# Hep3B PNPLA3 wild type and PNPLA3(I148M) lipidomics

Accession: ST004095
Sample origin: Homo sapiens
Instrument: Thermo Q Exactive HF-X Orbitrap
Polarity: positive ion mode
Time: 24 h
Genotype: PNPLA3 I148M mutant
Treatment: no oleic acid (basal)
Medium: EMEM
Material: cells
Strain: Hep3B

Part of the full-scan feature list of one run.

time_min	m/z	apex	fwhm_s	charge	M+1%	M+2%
18.19	652.6602	2.8e6	6	1	48	10
18.19	711.5686	2.2e6	10	1	51	14
18.19	833.5842	1.2e6	6	1	55	-
18.19	880.6759	1.2e6	6	1	63	-
18.19	868.6783	8.6e5	6	1	44	-
18.19	854.6996	8.2e5	34	1	57	-
18.19	671.5759	7.8e5	7	1	53	-
18.19	706.6135	7.1e5	6	-	-	-
18.19	733.6238	6.8e5	8	1	36	-
18.21	1388.9595	7.5e6	9	1	83	38
18.21	1438.9740	1.4e6	10	1	94	-
18.21	1371.9325	1.1e6	11	1	85	40
18.21	1393.9126	9.1e5	8	1	78	38
18.22	828.6822	6.7e5	27	-	-	-
18.23	1276.3533	8.3e5	5	1	104	-
18.23	864.7081	7.9e5	16	-	-	-
18.25	864.7647	2.6e6	6	1	62	-
18.25	838.6916	1.7e6	6	1	57	-
18.25	869.7195	9.6e5	7	-	-	-
18.26	793.6323	5.9e5	8	1	45	-
18.28	838.7488	1.3e6	7	1	62	-
18.28	762.6594	9.9e5	7	1	55	-
18.30	788.6756	2.0e6	9	1	56	-
18.30	914.7807	1.2e6	10	-	-	-
18.30	943.7360	6.1e5	7	1	91	-
18.31	1397.9479	1.9e6	8	1	88	50
18.31	938.7803	1.3e6	6	1	76	-
18.31	1419.9271	1.3e6	9	1	92	50
18.31	919.7361	7.0e5	11	-	-	-
18.31	856.6737	6.2e5	5	1	55	-
18.33	664.6604	5.9e6	5	-	-	-
18.33	646.6495	4.3e6	6	1	53	18
18.33	665.6547	4.0e6	143	-	-	-
18.33	912.7650	8.4e5	5	1	70	-
18.33	708.6968	7.8e5	6	1	62	-
18.34	1464.9901	2.1e6	10	1	84	-
18.34	423.3828	1.6e6	6	1	30	-
18.34	313.2735	1.1e6	7	-	-	-
18.34	467.4093	9.5e5	4	-	-	-
18.34	521.4562	7.3e5	9	-	-	-
18.36	696.6498	5.2e6	5	1	47	13
18.36	759.5922	9.0e5	9	-	-	-
18.36	661.6121	8.8e5	5	1	50	-
18.37	712.6446	5.2e6	7	1	50	15
18.37	722.6654	3.4e6	7	1	54	15
18.37	727.6197	1.3e6	7	1	49	-
18.37	717.6088	1.2e6	24	-	-	-
18.37	493.4249	1.1e6	8	1	39	-
18.37	339.2892	6.1e5	17	-	-	-
18.39	898.7241	3.9e6	24	1	61	19
18.39	743.6158	3.3e6	10	1	52	12
18.39	652.6600	2.0e6	4	1	45	-
18.39	892.7927	1.2e6	24	-	-	-
18.39	890.7225	9.5e5	8	1	54	-
18.39	1376.9591	6.9e5	11	1	87	-
18.40	866.7796	4.5e6	5	1	61	27
18.40	871.7358	2.4e6	5	-	-	-
18.40	893.7933	2.1e6	11	1	49	16
18.40	577.5189	1.4e6	6	-	-	-
18.40	890.7791	1.3e6	25	-	-	-
18.40	887.7086	6.5e5	5	1	55	-
18.40	897.7532	6.5e5	17	-	-	-
18.42	940.7388	2.0e6	5	1	63	-
18.42	549.4873	1.4e6	12	1	41	-
18.42	891.7802	1.2e6	25	-	-	-
18.42	1445.9416	8.5e5	10	1	100	63
18.42	917.7401	6.5e5	7	1	57	-
18.43	840.7639	1.8e6	5	1	71	18
18.43	1423.9630	1.4e6	11	1	85	36
18.43	687.5708	1.3e6	6	1	52	-
18.43	662.6811	1.2e6	5	1	50	-
18.43	551.5035	7.5e5	17	1	47	-
18.43	846.7296	6.5e5	13	-	-	-
18.45	966.7543	1.5e6	7	1	73	34
18.45	1032.8199	5.8e5	9	1	83	-
18.46	605.5498	6.6e5	11	-	-	-
18.48	1058.8351	1.4e6	9	1	72	28
18.49	1402.9750	2.1e6	9	1	73	36
18.49	844.6794	1.5e6	8	-	-	-
18.51	840.7074	6.5e6	8	1	67	-
18.51	865.7077	1.7e6	5	-	-	-
18.51	805.6863	1.5e6	22	1	29	-
18.51	704.6890	8.3e5	5	1	48	-
18.51	861.6362	6.2e5	9	-	-	-
18.52	814.6916	5.9e6	5	-	-	-
18.52	873.7134	4.5e6	33	1	32	-
18.52	887.6884	2.2e6	5	1	54	23
18.52	903.6619	2.0e6	5	1	61	21
18.52	830.6985	1.9e6	27	-	-	-
18.52	909.7434	1.1e6	5	1	64	25
18.52	819.6463	1.1e6	6	1	57	-
18.52	776.7480	1.0e6	5	1	65	-
18.52	670.6339	8.4e5	6	1	36	-
18.54	914.7804	1.3e6	7	1	89	-
18.55	804.6823	2.6e6	22	-	-	-
18.55	383.3305	1.9e6	5	-	-	-
18.55	1491.0062	1.3e6	18	1	96	-
18.55	888.7640	9.4e5	7	1	82	-
18.55	367.3356	9.0e5	11	-	-	-
18.55	1350.3717	6.2e5	4	1	125	-
18.57	1428.9897	2.0e6	10	1	91	42
18.60	769.6313	5.7e6	7	1	51	13
18.60	795.6468	3.2e6	25	1	57	-
18.60	743.6146	2.4e6	5	1	60	14
18.60	1364.9591	2.2e6	12	1	83	32
18.60	549.4875	1.9e6	6	1	32	-
18.60	785.6063	1.4e6	9	-	-	-
18.60	523.4718	1.0e6	4	-	-	-
18.60	811.6220	9.3e5	25	1	71	25
18.60	658.6470	9.0e5	4	1	53	-
18.60	759.5886	8.4e5	4	-	-	-
18.60	820.7025	8.3e5	8	1	44	-
18.60	680.7035	7.9e5	4	-	-	-
18.60	793.7007	7.8e5	24	-	-	-
18.61	840.7637	1.1e6	4	1	49	-
18.61	1395.9276	1.1e6	11	1	87	-
18.61	1375.9548	9.2e5	11	-	-	-
18.66	916.7388	2.9e6	4	1	72	-
18.66	1373.9482	2.3e6	11	1	80	-
18.66	802.6940	7.6e5	27	1	58	-
18.67	872.7102	7.5e6	34	-	-	-
18.67	846.6953	6.7e6	24	1	52	-
18.67	942.7541	4.1e6	6	1	72	40
18.67	722.7127	3.2e6	5	1	48	-
18.67	716.6304	1.1e6	8	-	-	-
18.67	1455.0046	1.0e6	8	1	86	40
18.67	923.7240	8.4e5	11	-	-	-
18.69	547.4717	9.8e5	20	-	-	-
18.69	1517.0210	8.2e5	7	1	77	-
18.69	947.7112	7.6e5	5	1	66	-
18.70	1421.9412	2.4e6	10	1	99	-
18.71	1467.0054	5.4e6	10	1	99	-
18.71	1399.9636	5.3e6	9	1	82	43
18.71	369.3513	4.6e6	11	1	32	5
18.71	968.8237	1.7e6	24	-	-	-
18.71	941.8029	1.7e6	17	1	77	-
18.71	940.7964	7.4e5	11	-	-	-
18.73	757.6312	1.1e6	9	1	55	21
18.73	784.6495	9.4e5	19	-	-	-
18.73	685.5540	7.0e5	8	1	70	-
18.74	726.6599	2.1e6	6	1	44	18
18.74	663.5706	1.9e6	6	1	49	-
18.74	922.7234	1.2e6	22	-	-	-
18.74	295.2265	1.2e6	8	-	-	-
18.74	828.7098	1.0e6	9	-	-	-
18.74	277.2160	9.4e5	7	-	-	-
18.74	731.6145	5.9e5	9	-	-	-
18.76	778.6914	7.8e6	19	1	58	20
18.76	752.6759	6.3e6	9	1	49	16
18.76	871.6782	5.0e6	8	1	23	-
18.76	845.6622	4.1e6	5	-	-	-
18.76	967.8192	2.6e6	19	-	-	-
18.76	887.6514	1.9e6	6	1	49	-
18.76	861.6366	1.3e6	6	1	51	-
18.79	897.6938	3.3e6	10	1	53	-
18.79	913.6679	1.4e6	10	1	53	24
18.79	573.4873	1.1e6	15	1	54	-
18.80	1425.9786	4.4e6	9	1	89	42
18.80	1493.0211	3.0e6	11	1	117	-
18.80	920.8218	1.1e6	16	-	-	-
18.80	916.7940	9.5e5	32	1	79	-
18.80	776.7484	7.1e5	8	1	49	-
18.82	1447.9562	2.0e6	10	1	100	66
18.82	918.8087	1.3e6	12	1	85	-
18.82	603.5342	7.5e5	7	1	59	-
18.82	883.7319	6.3e5	12	-	-	-
18.83	894.8096	3.4e6	7	1	62	26
18.83	921.8231	1.3e6	8	1	55	-
18.83	790.7615	9.8e5	6	1	54	-
18.83	878.7806	7.8e5	5	1	72	-
18.83	900.7715	7.6e5	5	1	48	-
18.85	892.7941	3.1e6	5	1	60	-
18.85	577.5184	2.0e6	8	-	-	-
18.85	1425.3909	6.8e5	4	1	107	78
18.86	868.7937	2.1e6	5	1	47	16
18.86	858.6935	1.9e6	8	1	50	18
18.86	873.7545	6.3e5	5	1	76	-
18.88	919.7550	5.8e6	12	-	-	-
18.88	968.7698	4.4e6	5	1	80	36
18.88	1404.9899	2.1e6	12	1	96	40
18.88	866.7793	2.1e6	5	1	61	-
18.88	923.7129	1.3e6	12	1	60	23
18.88	995.7857	9.1e5	8	1	56	-
18.88	551.5032	9.0e5	8	1	37	-
18.88	973.7257	7.6e5	6	1	66	-
18.89	942.7544	7.4e6	4	1	69	-
18.89	804.7106	5.2e6	16	1	59	-
18.89	947.7104	1.1e6	4	1	71	-
18.89	994.7853	8.3e5	9	-	-	-
18.89	682.6147	7.3e5	4	-	-	-
18.91	1451.9944	1.9e6	9	1	94	41
18.91	809.6622	1.2e6	13	1	60	-
18.94	680.6912	8.4e5	5	-	-	-
18.95	1431.0054	3.7e6	9	1	93	44
18.95	854.7243	1.6e6	19	-	-	-
18.95	783.6455	1.5e6	9	-	-	-
18.95	1473.9717	9.2e5	12	1	90	-
18.95	969.8273	8.5e5	29	1	46	-
18.97	899.7654	1.3e6	5	-	-	-
18.97	800.6868	8.0e5	27	-	-	-
